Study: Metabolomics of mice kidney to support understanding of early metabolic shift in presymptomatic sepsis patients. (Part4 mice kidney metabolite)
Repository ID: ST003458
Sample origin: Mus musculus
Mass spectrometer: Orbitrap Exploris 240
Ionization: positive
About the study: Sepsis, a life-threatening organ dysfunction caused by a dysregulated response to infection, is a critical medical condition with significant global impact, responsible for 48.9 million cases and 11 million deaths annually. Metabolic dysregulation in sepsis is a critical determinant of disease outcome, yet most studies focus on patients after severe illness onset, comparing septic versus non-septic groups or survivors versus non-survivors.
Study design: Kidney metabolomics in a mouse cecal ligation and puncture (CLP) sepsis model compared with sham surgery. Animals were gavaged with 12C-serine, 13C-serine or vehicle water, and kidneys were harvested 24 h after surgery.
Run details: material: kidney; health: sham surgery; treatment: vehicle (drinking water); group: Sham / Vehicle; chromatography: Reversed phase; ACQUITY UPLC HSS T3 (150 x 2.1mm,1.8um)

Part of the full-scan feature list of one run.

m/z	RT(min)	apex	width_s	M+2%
651.685	7.50	1.0e7	3	-
202.078	7.50	9.5e6	3	-
782.020	7.50	9.2e6	3	-
781.419	7.50	8.9e6	3	-
551.314	7.50	8.5e6	3	-
651.518	7.50	7.9e6	3	-
782.220	7.50	7.5e6	3	-
550.741	7.50	6.7e6	3	-
646.027	7.50	6.2e6	3	-
652.019	7.50	6.0e6	3	-
651.350	7.50	5.1e6	3	-
71.449	7.50	5.1e6	3	-
71.375	7.50	5.0e6	3	-
767.831	7.50	4.9e6	3	-
768.031	7.50	4.7e6	3	-
969.040	7.50	4.5e6	3	-
968.787	7.50	4.4e6	3	-
85.738	7.50	4.1e6	3	-
551.458	7.50	3.6e6	3	-
640.027	7.50	3.4e6	3	-
640.194	7.50	2.9e6	3	-
786.215	7.50	2.9e6	3	-
768.232	7.50	2.9e6	3	-
703.635	7.51	2.2e7	3	-
703.384	7.51	1.3e7	3	-
704.136	7.51	8.9e6	3	-
646.696	7.51	6.6e6	3	-
937.510	7.51	4.6e6	3	-
759.416	7.51	3.1e6	4	-
777.116	7.51	2.9e6	4	-
776.975	7.52	3.1e6	3	-
906.300	7.52	3.0e6	3	-
187.126	7.55	9.9e6	3	-
783.840	7.55	5.2e6	3	-
784.040	7.55	4.9e6	3	-
783.639	7.55	4.1e6	3	-
214.090	7.57	5.4e6	3	-
364.197	7.60	8.4e6	3	-
369.152	7.60	4.4e6	3	-
246.243	7.65	5.2e6	3	-
